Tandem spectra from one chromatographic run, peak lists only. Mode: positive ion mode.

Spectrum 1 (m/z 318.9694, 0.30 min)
m=80.9480;h=96 | m=82.9450;h=8 | m=87.9770;h=3 | m=135.0029;h=19
m=138.9065;h=24 | m=154.9691;h=3 | m=191.0405;h=5 | m=194.0221;h=2
m=200.9747;h=2 | m=203.0153;h=10 | m=203.0526;h=100 | m=204.0561;h=4
m=212.9725;h=2

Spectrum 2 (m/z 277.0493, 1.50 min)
m=53.9133;h=3 | m=56.9652;h=4 | m=62.9611;h=3 | m=71.0111;h=3
m=84.0449;h=3 | m=84.9597;h=5 | m=105.0336;h=6 | m=130.0506;h=4
m=138.9703;h=3 | m=147.0460;h=3 | m=147.0765;h=4 | m=192.0330;h=27
m=204.9337;h=5 | m=210.0441;h=89 | m=213.9233;h=12 | m=222.9460;h=4
m=228.0549;h=23 | m=230.9565;h=4 | m=236.0231;h=62 | m=253.8802;h=5
m=254.0338;h=100 | m=254.9092;h=6 | m=255.0377;h=3 | m=272.0423;h=3

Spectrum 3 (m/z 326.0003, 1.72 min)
m=53.0552;h=4 | m=53.9690;h=5 | m=58.9553;h=5 | m=67.9157;h=5
m=67.9634;h=6 | m=89.0785;h=5 | m=120.1493;h=5 | m=121.0649;h=12
m=205.0182;h=19 | m=223.0281;h=100 | m=226.9160;h=8 | m=241.0379;h=41
m=274.9066;h=29 | m=290.9326;h=6 | m=292.9151;h=8 | m=298.9372;h=7
m=302.9854;h=53 | m=308.7365;h=6 | m=320.9964;h=30

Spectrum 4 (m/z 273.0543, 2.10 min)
m=84.9598;h=33 | m=89.9152;h=4 | m=128.9732;h=18 | m=146.9837;h=9
m=158.9273;h=7 | m=167.0378;h=6 | m=176.9391;h=11 | m=177.0233;h=5
m=186.9227;h=6 | m=188.0381;h=9 | m=192.9113;h=9 | m=194.9494;h=7
m=204.9335;h=21 | m=206.0489;h=87 | m=214.9183;h=10 | m=222.9442;h=17
m=224.0598;h=34 | m=232.0282;h=16 | m=232.9284;h=100 | m=248.0401;h=6
m=250.0384;h=65 | m=250.9385;h=80 | m=268.0493;h=97 | m=269.0515;h=6

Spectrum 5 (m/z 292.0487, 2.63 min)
m=56.9654;h=11 | m=84.9600;h=13 | m=102.9701;h=3 | m=110.9281;h=3
m=113.9806;h=2 | m=140.0684;h=13 | m=149.0759;h=2 | m=195.0332;h=26
m=197.0499;h=3 | m=201.0502;h=3 | m=213.0438;h=40 | m=223.0283;h=18
m=229.0451;h=29 | m=232.9293;h=5 | m=241.0381;h=86 | m=247.0559;h=11
m=250.9381;h=3 | m=251.0226;h=58 | m=252.0255;h=5 | m=259.0490;h=100
m=260.0522;h=6 | m=269.0336;h=45 | m=270.0720;h=39

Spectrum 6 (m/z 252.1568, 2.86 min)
m=59.0496;h=11 | m=87.0441;h=6 | m=136.0068;h=5 | m=180.1047;h=6
m=200.9177;h=8 | m=210.9505;h=13 | m=228.9141;h=12 | m=235.1340;h=7
m=252.1566;h=100

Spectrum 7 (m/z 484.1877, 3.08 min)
m=102.0911;h=6 | m=123.1171;h=4 | m=133.9909;h=2 | m=134.9990;h=14
m=191.0487;h=49 | m=192.0565;h=12 | m=202.1082;h=2 | m=231.0573;h=2
m=259.0521;h=5 | m=261.0663;h=8 | m=277.0611;h=22 | m=312.1561;h=9
m=381.1244;h=9 | m=397.1192;h=100 | m=398.1242;h=10 | m=484.1867;h=13

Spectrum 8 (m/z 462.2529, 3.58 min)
m=64.0870;h=4 | m=97.0842;h=5 | m=125.1616;h=5 | m=128.1078;h=6
m=150.1027;h=62 | m=161.1608;h=5 | m=184.1696;h=100 | m=185.1717;h=5
m=235.1630;h=5 | m=298.9357;h=6 | m=305.1049;h=50 | m=325.7627;h=5
m=362.1650;h=11 | m=462.2540;h=46

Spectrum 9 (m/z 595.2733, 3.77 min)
m=216.7566;h=2 | m=393.6727;h=2 | m=518.2281;h=3 | m=520.2433;h=3
m=536.2367;h=14 | m=554.2458;h=100 | m=555.2484;h=20 | m=572.2561;h=3

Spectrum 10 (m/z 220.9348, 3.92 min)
m=69.0703;h=4 | m=90.9767;h=100 | m=93.0701;h=2 | m=161.1323;h=3
m=174.9380;h=2 | m=174.9849;h=14 | m=175.0280;h=8 | m=197.9998;h=8
m=202.1224;h=3 | m=203.1428;h=3

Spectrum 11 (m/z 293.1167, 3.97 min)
m=108.0811;h=2 | m=168.1023;h=13 | m=203.0951;h=13 | m=221.1057;h=5
m=229.0748;h=36 | m=247.0853;h=100 | m=248.0892;h=5 | m=252.0909;h=2
m=265.0959;h=8

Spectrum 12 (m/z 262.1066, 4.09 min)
m=84.9597;h=7 | m=88.0392;h=6 | m=90.9767;h=100 | m=128.9391;h=5
m=145.9944;h=5 | m=201.0674;h=6 | m=237.9066;h=6 | m=244.0980;h=8
m=262.1076;h=53

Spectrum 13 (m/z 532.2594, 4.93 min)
m=352.1468;h=3 | m=445.2284;h=23 | m=463.2368;h=100 | m=464.2390;h=12

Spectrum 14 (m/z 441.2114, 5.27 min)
m=64.0903;h=4 | m=86.0116;h=3 | m=86.0965;h=100 | m=90.9766;h=17
m=123.0413;h=5 | m=134.0599;h=25 | m=166.8821;h=4 | m=186.2283;h=5
m=191.0822;h=10 | m=304.1641;h=31 | m=350.1143;h=4 | m=397.1996;h=5

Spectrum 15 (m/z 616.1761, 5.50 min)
m=57.0340;h=2 | m=59.0496;h=10 | m=60.0923;h=2 | m=77.8705;h=2
m=103.0016;h=2 | m=115.0755;h=2 | m=116.9169;h=2 | m=218.8549;h=2
m=249.8018;h=2 | m=346.8071;h=2 | m=483.3141;h=2 | m=498.1518;h=4
m=557.1640;h=46 | m=558.1660;h=10 | m=616.1780;h=100

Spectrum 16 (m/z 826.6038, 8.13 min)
m=81.0700;h=2 | m=86.0964;h=20 | m=124.9998;h=4 | m=146.9816;h=12
m=184.0732;h=100 | m=185.0762;h=5 | m=643.4705;h=3

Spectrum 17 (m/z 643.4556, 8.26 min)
m=60.9188;h=4 | m=86.0962;h=7 | m=104.1066;h=12 | m=105.8576;h=5
m=117.9288;h=5 | m=129.8431;h=5 | m=146.9817;h=8 | m=643.4543;h=100

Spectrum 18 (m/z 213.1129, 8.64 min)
m=79.9842;h=2 | m=88.0755;h=18 | m=91.0543;h=7 | m=129.0477;h=3
m=213.1134;h=100

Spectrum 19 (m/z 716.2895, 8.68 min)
m=63.9490;h=3 | m=91.9310;h=4 | m=184.0733;h=43 | m=188.1539;h=4
m=223.0389;h=4 | m=227.1519;h=4 | m=407.1419;h=93 | m=408.1460;h=7
m=575.5052;h=5 | m=603.8679;h=4 | m=675.2646;h=100 | m=676.2668;h=24

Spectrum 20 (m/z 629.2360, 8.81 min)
m=73.0471;h=4 | m=91.0575;h=15 | m=167.0544;h=2 | m=223.0639;h=7
m=225.0430;h=6 | m=285.0085;h=4 | m=286.0101;h=6 | m=299.0614;h=6
m=299.1113;h=3 | m=331.1026;h=100 | m=332.1068;h=9 | m=343.1028;h=37
m=344.1049;h=2 | m=355.0710;h=13 | m=371.1024;h=2

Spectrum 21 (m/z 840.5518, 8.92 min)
m=86.0964;h=35 | m=124.9995;h=3 | m=146.9818;h=33 | m=184.0734;h=100
m=185.0762;h=4 | m=657.4868;h=2

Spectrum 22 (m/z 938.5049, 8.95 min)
m=52.0198;h=4 | m=58.9720;h=3 | m=86.0965;h=55 | m=91.0546;h=5
m=93.9931;h=4 | m=146.9818;h=100 | m=203.9091;h=5 | m=225.7459;h=5
m=240.1475;h=5 | m=301.7765;h=5 | m=313.2769;h=6 | m=421.1277;h=6
m=500.4059;h=5 | m=619.4671;h=30 | m=624.3009;h=6 | m=889.6919;h=7

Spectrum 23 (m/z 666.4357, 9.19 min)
m=69.0338;h=4 | m=83.0494;h=4 | m=90.9766;h=4 | m=95.0858;h=2
m=105.0699;h=100 | m=106.0732;h=3 | m=111.0439;h=4 | m=119.0490;h=33
m=121.0649;h=3 | m=129.0543;h=9 | m=158.9641;h=4 | m=226.9522;h=11
m=493.7594;h=2

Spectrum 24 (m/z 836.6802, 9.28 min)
m=57.0705;h=4 | m=67.0544;h=2 | m=71.0734;h=9 | m=71.0858;h=4
m=81.0702;h=3 | m=86.0965;h=64 | m=87.1003;h=3 | m=93.0701;h=2
m=95.0855;h=4 | m=96.0889;h=2 | m=121.1017;h=3 | m=146.9817;h=100
m=147.9854;h=4 | m=148.9859;h=2 | m=184.0732;h=46 | m=185.0773;h=3
m=243.2951;h=2 | m=359.1143;h=2 | m=464.7163;h=2 | m=488.9435;h=2
m=652.6006;h=14 | m=653.6068;h=12 | m=723.0697;h=2

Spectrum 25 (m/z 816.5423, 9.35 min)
m=86.0964;h=21 | m=124.9997;h=5 | m=146.9817;h=12 | m=184.0733;h=100
m=185.0766;h=16 | m=186.0773;h=6

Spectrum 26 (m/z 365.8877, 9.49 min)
m=62.9821;h=25 | m=90.9767;h=18 | m=128.1414;h=3 | m=129.9875;h=100
m=158.9630;h=4 | m=160.0858;h=4 | m=181.7936;h=4 | m=184.8891;h=6
m=197.9759;h=5 | m=221.8636;h=4 | m=271.1925;h=4
